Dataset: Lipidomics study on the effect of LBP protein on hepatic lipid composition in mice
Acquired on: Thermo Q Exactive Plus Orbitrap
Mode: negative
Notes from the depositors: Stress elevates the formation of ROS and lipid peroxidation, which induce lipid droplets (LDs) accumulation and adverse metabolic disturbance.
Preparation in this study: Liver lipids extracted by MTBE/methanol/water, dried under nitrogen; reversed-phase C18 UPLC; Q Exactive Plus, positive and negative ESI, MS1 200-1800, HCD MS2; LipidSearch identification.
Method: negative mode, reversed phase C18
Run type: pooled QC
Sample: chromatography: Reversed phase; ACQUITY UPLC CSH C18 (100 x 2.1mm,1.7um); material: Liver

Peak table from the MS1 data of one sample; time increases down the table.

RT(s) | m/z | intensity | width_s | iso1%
777 | 953.6941 | 1.5e5 | 6 | -
777 | 706.5971 | 1.5e5 | 7 | -
777 | 764.6401 | 9.4e4 | 4 | -
777 | 673.5765 | 8.4e4 | 7 | -
778 | 1086.7291 | 9.1e5 | 6 | 62
778 | 265.1479 | 8.7e5 | 7 | 13
778 | 758.6074 | 5.6e5 | 10 | 57
778 | 208.0645 | 4.0e5 | 6 | -
778 | 972.7359 | 3.1e5 | 6 | 60
778 | 582.5105 | 1.3e5 | 10 | -
778 | 361.1634 | 1.0e5 | 7 | -
780 | 684.5468 | 4.9e5 | 7 | -
780 | 1033.7484 | 4.2e5 | 7 | 61
780 | 294.1789 | 3.3e5 | 18 | -
780 | 641.5374 | 1.9e5 | 5 | -
780 | 220.1464 | 7.8e4 | 18 | -
781 | 726.5604 | 1.2e6 | 10 | 58
781 | 891.7188 | 2.0e5 | 6 | -
781 | 860.1358 | 1.4e5 | 8 | -
781 | 1004.6152 | 1.3e5 | 10 | 63
781 | 859.2206 | 1.2e5 | 8 | -
781 | 211.0971 | 7.8e4 | 71 | -
781 | 1007.6248 | 7.6e4 | 12 | -
783 | 849.6627 | 8.9e5 | 12 | 51
783 | 215.1735 | 8.6e5 | 7 | -
783 | 214.9294 | 7.3e5 | 7 | 14
783 | 215.1802 | 3.8e5 | 7 | -
783 | 876.6825 | 3.3e5 | 11 | 52
783 | 808.6228 | 3.1e5 | 10 | 54
783 | 1742.3705 | 3.0e5 | 8 | 122
783 | 989.6469 | 2.3e5 | 14 | 47
783 | 973.6697 | 1.7e5 | 10 | 76
783 | 1046.6267 | 1.4e5 | 15 | 69
783 | 902.6975 | 1.3e5 | 7 | 84
783 | 315.2537 | 8.7e4 | 14 | -
784 | 938.6896 | 3.7e5 | 8 | 56
784 | 301.2252 | 2.3e5 | 5 | -
784 | 943.6540 | 2.3e5 | 11 | 55
784 | 1076.7721 | 1.7e5 | 7 | 63
784 | 231.9204 | 7.7e4 | 10 | -
785 | 728.6414 | 5.8e5 | 7 | 49
785 | 737.5767 | 4.1e5 | 7 | 41
785 | 710.5639 | 2.9e5 | 8 | -
785 | 667.5520 | 1.9e5 | 8 | -
785 | 782.6083 | 1.7e5 | 24 | 44
787 | 826.6777 | 5.3e5 | 7 | 44
787 | 712.6455 | 4.0e5 | 5 | 48
787 | 698.6314 | 3.5e5 | 5 | 58
787 | 682.6285 | 9.9e4 | 5 | -
787 | 1687.3761 | 8.4e4 | 4 | -
788 | 995.6667 | 7.6e5 | 16 | 59
788 | 940.6712 | 4.4e5 | 7 | 45
788 | 862.6544 | 2.7e5 | 5 | 41
788 | 917.6507 | 1.8e5 | 18 | 63
789 | 1063.6552 | 2.8e5 | 10 | 59
789 | 976.7388 | 2.1e5 | 6 | 58
789 | 1052.7690 | 2.1e5 | 7 | 71
789 | 1011.6411 | 7.6e4 | 6 | 88
791 | 654.6049 | 7.9e5 | 6 | 44
791 | 734.5927 | 6.1e5 | 6 | -
791 | 624.5938 | 2.5e5 | 6 | -
791 | 1057.7491 | 1.6e5 | 14 | -
791 | 1131.6401 | 1.1e5 | 7 | -
792 | 832.6656 | 1.1e5 | 12 | -
793 | 791.5382 | 3.7e5 | 12 | -
793 | 724.6451 | 2.7e5 | 7 | -
793 | 784.6206 | 2.6e5 | 4 | -
793 | 1002.7542 | 1.7e5 | 7 | -
795 | 1302.2205 | 7.1e5 | 5 | -
795 | 734.6305 | 5.9e5 | 9 | -
795 | 736.6448 | 5.2e5 | 8 | 55
795 | 735.6319 | 5.0e5 | 7 | -
795 | 940.8003 | 4.3e5 | 9 | 93
795 | 718.6144 | 4.3e5 | 7 | -
795 | 1330.2105 | 4.0e5 | 5 | 91
795 | 914.6896 | 3.8e5 | 9 | -
795 | 774.5267 | 2.9e5 | 11 | -
795 | 778.6584 | 2.4e5 | 9 | -
795 | 722.6317 | 1.5e5 | 15 | -
796 | 771.6405 | 9.0e5 | 7 | 49
796 | 729.5428 | 3.5e5 | 5 | -
796 | 786.6287 | 3.1e5 | 8 | -
797 | 720.6159 | 3.2e5 | 15 | -
797 | 728.5381 | 2.8e5 | 20 | -
799 | 1314.2266 | 1.2e6 | 5 | 80
799 | 301.2267 | 5.5e5 | 8 | -
800 | 1288.2099 | 1.1e6 | 5 | 73
800 | 765.5219 | 3.3e5 | 7 | -
800 | 800.6183 | 2.9e5 | 11 | -
800 | 702.5243 | 2.6e5 | 7 | -
800 | 310.9307 | 1.6e5 | 15 | -
800 | 227.1285 | 1.2e5 | 53 | -
801 | 705.6149 | 1.2e6 | 7 | 46
801 | 708.6158 | 4.5e5 | 5 | -
801 | 850.6311 | 3.7e5 | 5 | -
801 | 666.9317 | 2.8e5 | 7 | -
801 | 700.5258 | 2.8e5 | 7 | -
801 | 748.5115 | 2.7e5 | 5 | -
801 | 704.6299 | 2.0e5 | 5 | -
803 | 718.6375 | 9.5e5 | 5 | 56
803 | 992.6646 | 7.1e5 | 7 | 56
803 | 752.6411 | 2.1e5 | 4 | -
803 | 1188.7534 | 2.1e5 | 23 | -
803 | 678.6051 | 1.3e5 | 12 | -
804 | 810.6811 | 5.7e5 | 5 | 71
804 | 214.1722 | 3.4e5 | 5 | -
804 | 301.2238 | 2.2e5 | 5 | -
804 | 970.6677 | 2.1e5 | 5 | -
804 | 214.1787 | 1.9e5 | 4 | -
804 | 214.4233 | 1.7e5 | 5 | -
804 | 1060.6521 | 1.3e5 | 7 | -
805 | 728.6409 | 6.1e5 | 7 | 50
805 | 831.6604 | 1.6e5 | 23 | -
805 | 1186.7383 | 1.6e5 | 34 | -
807 | 1028.7699 | 4.2e5 | 7 | 72
807 | 929.6942 | 3.3e5 | 8 | 53
807 | 851.6737 | 7.8e4 | 8 | -
808 | 670.5822 | 1.4e6 | 5 | 47
808 | 1032.7581 | 4.3e5 | 5 | 73
808 | 693.6943 | 1.7e5 | 7 | -
808 | 809.6039 | 1.4e5 | 8 | -
808 | 832.6047 | 8.5e4 | 25 | -
808 | 960.7633 | 7.6e4 | 5 | -
810 | 726.5407 | 2.0e5 | 8 | 49
810 | 729.5418 | 1.5e5 | 8 | 27
810 | 786.6288 | 1.5e5 | 7 | 46
810 | 737.6493 | 1.4e5 | 8 | -
810 | 733.6380 | 1.1e5 | 7 | -
810 | 792.5441 | 9.3e4 | 18 | -
810 | 229.0252 | 8.3e4 | 53 | -
810 | 491.3593 | 7.9e4 | 10 | -
811 | 781.5095 | 8.9e4 | 5 | -
812 | 1009.6832 | 1.8e5 | 4 | 52
812 | 1123.7814 | 1.2e5 | 5 | 67
812 | 905.7333 | 1.0e5 | 7 | 65
814 | 941.6960 | 5.5e5 | 8 | 59
814 | 863.6774 | 3.6e5 | 8 | 57
814 | 826.6324 | 1.6e5 | 5 | 46
814 | 890.6975 | 1.0e5 | 7 | 59
815 | 208.0646 | 4.1e5 | 10 | -
815 | 242.9433 | 1.7e5 | 8 | -
815 | 218.4268 | 7.8e4 | 7 | -
816 | 706.6362 | 9.0e5 | 6 | -
816 | 248.9609 | 6.0e5 | 11 | -
816 | 316.9477 | 5.8e5 | 10 | 7
816 | 367.9064 | 3.2e5 | 11 | 19
816 | 886.6985 | 2.9e5 | 7 | 51
816 | 790.5402 | 2.5e5 | 26 | -
816 | 960.7439 | 2.1e5 | 7 | 68
816 | 361.1633 | 1.6e5 | 11 | -
816 | 851.5640 | 1.6e5 | 57 | 56
816 | 764.5220 | 1.4e5 | 14 | -
816 | 377.2728 | 1.3e5 | 8 | -
816 | 878.5911 | 1.2e5 | 14 | 53
816 | 805.5792 | 1.2e5 | 22 | -
816 | 811.5326 | 1.2e5 | 22 | -
816 | 242.1759 | 1.0e5 | 50 | -
816 | 266.1512 | 9.0e4 | 19 | -
816 | 885.5512 | 8.9e4 | 25 | 59
816 | 396.8910 | 8.5e4 | 11 | -
818 | 1009.7486 | 5.9e5 | 8 | 67
818 | 648.6300 | 4.3e5 | 6 | 42
818 | 803.5639 | 2.5e5 | 63 | -
818 | 848.6770 | 2.4e5 | 11 | 45
818 | 378.9182 | 2.2e5 | 10 | -
818 | 1004.7716 | 1.7e5 | 7 | 64
818 | 855.5951 | 1.7e5 | 11 | 38
818 | 738.5082 | 1.7e5 | 17 | 35
818 | 827.5639 | 1.6e5 | 58 | 61
818 | 831.5956 | 1.4e5 | 13 | -
818 | 435.8937 | 1.3e5 | 14 | -
818 | 1059.7645 | 1.3e5 | 7 | 77
818 | 394.8906 | 9.1e4 | 14 | -
818 | 900.7081 | 8.8e4 | 11 | 59
819 | 762.6232 | 9.2e5 | 6 | 48
819 | 808.6139 | 5.1e5 | 7 | 65
819 | 733.6458 | 3.7e5 | 6 | 55
819 | 986.7603 | 1.8e5 | 10 | 59
819 | 730.5559 | 1.5e5 | 6 | -
819 | 793.5549 | 1.3e5 | 7 | -
819 | 914.7839 | 9.4e4 | 4 | -
819 | 983.7325 | 8.7e4 | 8 | 54
821 | 719.6314 | 3.5e5 | 7 | -
821 | 722.6309 | 1.6e5 | 7 | -
821 | 635.6186 | 1.2e5 | 7 | -
821 | 768.5464 | 8.1e4 | 21 | -
822 | 736.6081 | 7.3e5 | 7 | 41
822 | 1028.7707 | 4.7e5 | 7 | 70
822 | 622.6138 | 1.3e5 | 6 | -
822 | 704.5400 | 9.6e4 | 6 | -
822 | 623.6178 | 9.2e4 | 6 | -
823 | 782.5978 | 5.7e5 | 7 | 57
823 | 858.7067 | 4.4e5 | 7 | -
823 | 870.7039 | 3.3e5 | 7 | -
825 | 738.6618 | 2.4e5 | 10 | 46
825 | 811.6231 | 2.2e5 | 7 | 74
825 | 801.5962 | 1.6e5 | 6 | 46
825 | 807.6005 | 9.8e4 | 8 | -
826 | 820.6139 | 8.9e5 | 6 | 61
826 | 774.6249 | 8.6e5 | 7 | 53
826 | 745.6461 | 1.9e5 | 6 | 64
826 | 660.6316 | 1.6e5 | 6 | -
826 | 788.5457 | 8.2e4 | 6 | -
828 | 702.6179 | 1.2e6 | 6 | 45
828 | 780.6347 | 8.2e5 | 6 | -
828 | 826.6244 | 6.2e5 | 6 | 67
828 | 729.6370 | 6.0e5 | 6 | 49
828 | 1035.7654 | 2.5e5 | 7 | 72
828 | 666.6403 | 2.0e5 | 10 | -
828 | 751.6589 | 1.5e5 | 4 | -
828 | 784.6240 | 9.8e4 | 11 | -
829 | 1054.7855 | 1.6e5 | 8 | 70
829 | 243.1599 | 7.6e4 | 55 | -
830 | 714.5413 | 4.3e5 | 10 | 43
830 | 717.5404 | 3.6e5 | 10 | 38
830 | 779.5365 | 2.7e5 | 8 | 57
830 | 718.6455 | 1.8e5 | 10 | -
830 | 301.2182 | 1.4e5 | 11 | -
830 | 734.5375 | 1.4e5 | 7 | -
830 | 735.5425 | 1.2e5 | 8 | -
830 | 766.6575 | 1.1e5 | 10 | -
830 | 843.6858 | 8.4e4 | 11 | -
832 | 719.6307 | 1.1e6 | 8 | 56
832 | 1316.2422 | 6.2e5 | 6 | 108
832 | 724.6484 | 3.7e5 | 7 | 52
832 | 928.7984 | 3.5e5 | 7 | 72
832 | 1306.2124 | 3.2e5 | 6 | 97
832 | 722.6302 | 3.0e5 | 8 | -
832 | 792.6019 | 2.6e5 | 10 | 46
832 | 680.3072 | 2.3e5 | 8 | -
832 | 1279.2257 | 2.0e5 | 8 | -
832 | 1471.3640 | 2.0e5 | 7 | 77
832 | 900.7701 | 1.6e5 | 8 | 51
832 | 708.6141 | 1.6e5 | 7 | -
832 | 775.5416 | 1.4e5 | 8 | 50
832 | 681.9522 | 1.1e5 | 8 | -
832 | 201.0763 | 8.1e4 | 51 | -
832 | 806.4980 | 7.9e4 | 14 | -
833 | 870.7041 | 1.1e6 | 6 | 40
833 | 710.6315 | 3.4e5 | 12 | -
833 | 299.2589 | 1.3e5 | 53 | -
833 | 938.6924 | 1.3e5 | 5 | -
833 | 223.1336 | 1.2e5 | 67 | -
833 | 734.6311 | 9.3e4 | 11 | -
833 | 769.5087 | 9.3e4 | 15 | -
833 | 223.0278 | 9.1e4 | 10 | -
833 | 307.0358 | 7.6e4 | 10 | -
836 | 890.6859 | 3.4e5 | 8 | 58
836 | 1046.7734 | 2.9e5 | 7 | 73
836 | 786.6385 | 1.2e5 | 10 | 62
839 | 696.6074 | 4.4e5 | 8 | -
839 | 820.6145 | 1.2e5 | 5 | 57
840 | 1004.7703 | 4.9e5 | 7 | 75
840 | 916.7024 | 3.3e5 | 10 | 60
840 | 682.5916 | 2.3e5 | 14 | -
840 | 555.4784 | 2.2e5 | 7 | 46
840 | 235.9258 | 1.8e5 | 68 | -
840 | 236.1052 | 1.5e5 | 13 | -
840 | 1085.7793 | 1.1e5 | 10 | 64
840 | 311.2015 | 1.0e5 | 53 | 27
840 | 491.3591 | 8.5e4 | 22 | 37
841 | 713.5754 | 1.1e6 | 7 | 41
841 | 265.1478 | 8.4e5 | 8 | 11
841 | 779.5991 | 3.5e5 | 7 | 46
841 | 208.0646 | 3.2e5 | 8 | -
841 | 712.5790 | 2.7e5 | 7 | -
841 | 659.5399 | 1.9e5 | 6 | -
841 | 723.4879 | 1.4e5 | 8 | 59
841 | 221.1544 | 1.3e5 | 12 | -
841 | 361.1634 | 1.1e5 | 11 | -
841 | 664.6255 | 1.1e5 | 6 | -
841 | 514.8933 | 9.7e4 | 39 | -
841 | 781.5629 | 7.7e4 | 7 | 50
843 | 887.7231 | 8.1e5 | 9 | 59
844 | 1030.7858 | 2.5e5 | 9 | 69
844 | 955.7111 | 1.2e5 | 9 | 76
846 | 900.7146 | 1.1e5 | 7 | 57
847 | 708.6512 | 2.0e5 | 7 | 56
848 | 724.6269 | 1.0e5 | 4 | -
848 | 669.6158 | 9.8e4 | 10 | -
850 | 678.6414 | 1.0e6 | 6 | 46
851 | 649.6327 | 1.8e5 | 6 | -
851 | 980.7717 | 1.1e5 | 8 | 65
853 | 672.6085 | 8.1e5 | 7 | 49
853 | 652.6255 | 6.2e5 | 7 | 46
853 | 796.6136 | 4.6e5 | 6 | 62
853 | 699.6259 | 4.5e5 | 7 | 49
853 | 750.6234 | 4.4e5 | 7 | 51
855 | 710.6233 | 7.8e5 | 5 | -
855 | 737.6443 | 3.9e5 | 12 | -
855 | 788.6418 | 3.3e5 | 15 | -
857 | 726.6619 | 4.1e5 | 6 | 43
857 | 828.6505 | 3.1e5 | 6 | -
857 | 1006.7847 | 7.6e4 | 8 | 64
858 | 520.9098 | 2.9e5 | 24 | -
858 | 588.8979 | 2.0e5 | 36 | -
858 | 1011.7658 | 1.9e5 | 11 | -
860 | 733.6450 | 1.1e6 | 12 | 56
860 | 694.3050 | 4.9e5 | 8 | -
860 | 730.5559 | 4.4e5 | 11 | 64
860 | 738.6611 | 4.1e5 | 9 | 44
860 | 452.9228 | 3.7e5 | 28 | -
860 | 384.9353 | 3.5e5 | 29 | -
860 | 695.2985 | 2.5e5 | 8 | -
860 | 301.2174 | 1.8e5 | 9 | -
860 | 732.6623 | 1.8e5 | 11 | -
860 | 446.9062 | 1.6e5 | 8 | -
860 | 780.6706 | 1.6e5 | 11 | -
860 | 748.5577 | 1.4e5 | 11 | -
860 | 745.6463 | 1.1e5 | 11 | -
860 | 857.5451 | 9.7e4 | 11 | -
861 | 694.9563 | 5.0e5 | 8 | -
861 | 1334.2433 | 4.4e5 | 8 | 86
861 | 942.8158 | 3.6e5 | 8 | 68
861 | 793.5554 | 3.4e5 | 9 | 30
861 | 1306.2520 | 3.4e5 | 5 | 84
861 | 789.5620 | 2.6e5 | 7 | -
861 | 720.6320 | 2.3e5 | 5 | -
861 | 722.6306 | 2.1e5 | 8 | 67
861 | 914.7837 | 1.8e5 | 9 | -
861 | 884.7166 | 1.7e5 | 5 | -
861 | 748.6477 | 1.5e5 | 11 | -
861 | 310.9308 | 1.1e5 | 21 | -
861 | 238.9314 | 1.1e5 | 25 | -
861 | 374.9065 | 9.2e4 | 11 | -
862 | 728.5551 | 3.9e5 | 14 | 48
862 | 776.5413 | 3.7e5 | 14 | 41
862 | 806.6217 | 3.3e5 | 14 | 50
862 | 301.2206 | 3.3e5 | 7 | -
862 | 694.9843 | 2.8e5 | 8 | -
862 | 736.6477 | 2.6e5 | 9 | -
862 | 724.6437 | 2.0e5 | 9 | -
862 | 789.6446 | 1.8e5 | 15 | -
862 | 746.6487 | 1.6e5 | 11 | -
862 | 306.9189 | 1.3e5 | 26 | -
862 | 707.6105 | 1.0e5 | 11 | -
862 | 271.1914 | 8.6e4 | 422 | -
864 | 756.6724 | 2.1e5 | 5 | -
864 | 225.1128 | 1.4e5 | 436 | -
865 | 681.6238 | 1.3e5 | 18 | -
866 | 1037.7805 | 2.3e5 | 8 | 68
866 | 1544.9662 | 1.1e5 | 8 | -
868 | 698.6132 | 2.8e5 | 6 | 49
868 | 988.7752 | 1.2e5 | 7 | 93
868 | 442.8940 | 9.1e4 | 15 | -
869 | 1012.7664 | 9.4e4 | 4 | -
870 | 1056.8037 | 1.1e5 | 7 | 85
872 | 794.6225 | 5.9e5 | 9 | 59
873 | 361.1634 | 9.1e4 | 17 | 23
875 | 722.6671 | 1.3e5 | 7 | 54
875 | 435.8938 | 1.1e5 | 21 | 18
878 | 1419.9333 | 1.9e5 | 27 | 83
879 | 776.6391 | 4.4e5 | 6 | 54
879 | 822.6297 | 4.3e5 | 6 | 58
879 | 726.6448 | 3.8e5 | 6 | 31
879 | 701.6236 | 2.8e5 | 6 | -
879 | 851.5639 | 1.1e5 | 44 | -
879 | 747.6624 | 9.0e4 | 6 | -
880 | 713.6416 | 9.9e5 | 6 | 48
880 | 764.6388 | 4.0e5 | 7 | 48
880 | 810.6293 | 3.6e5 | 6 | 63
880 | 666.6417 | 3.5e5 | 7 | 52
880 | 720.6519 | 1.6e5 | 6 | 49
880 | 735.6627 | 1.2e5 | 7 | -
880 | 650.6453 | 1.1e5 | 6 | -
880 | 778.5599 | 7.6e4 | 11 | 59
882 | 1469.9459 | 3.2e5 | 16 | 83
882 | 1467.9296 | 2.1e5 | 18 | 97
882 | 1535.9209 | 7.8e4 | 18 | 87
883 | 740.6781 | 2.9e5 | 7 | 46
885 | 1445.9486 | 1.1e6 | 27 | 88
885 | 730.6493 | 1.1e5 | 7 | 54
886 | 1032.8018 | 2.1e5 | 6 | 75
886 | 892.7411 | 2.1e5 | 6 | 62
886 | 747.4788 | 1.9e5 | 8 | 90
886 | 1585.9338 | 1.3e5 | 13 | 89
886 | 805.5790 | 7.6e4 | 41 | 40
887 | 725.6418 | 1.5e6 | 6 | 50
887 | 822.6293 | 8.0e5 | 6 | 62
887 | 776.6391 | 5.5e5 | 7 | 47
887 | 1517.9469 | 4.0e5 | 13 | 95
887 | 662.6450 | 1.3e5 | 7 | -
887 | 747.6622 | 1.2e5 | 6 | 58
887 | 918.7172 | 1.0e5 | 7 | 48
887 | 744.5722 | 9.3e4 | 6 | 54
887 | 742.5730 | 8.9e4 | 6 | -
889 | 1619.4015 | 1.1e5 | 4 | -
889 | 223.0281 | 1.1e5 | 6 | -
893 | 985.7970 | 1.0e5 | 7 | 72
893 | 1369.9175 | 8.7e4 | 13 | 69
894 | 1521.9775 | 1.8e5 | 13 | 91
896 | 1417.9165 | 1.4e5 | 10 | 91
897 | 299.9189 | 1.7e5 | 98 | 14
899 | 1395.9336 | 8.0e5 | 11 | 90
899 | 1493.9464 | 2.8e5 | 9 | 86
899 | 232.9309 | 2.2e5 | 10 | 15
899 | 735.4795 | 1.0e5 | 7 | 95
900 | 1443.9317 | 1.1e6 | 6 | 89
900 | 1511.9187 | 1.9e5 | 7 | 90
900 | 229.9370 | 1.3e5 | 9 | -
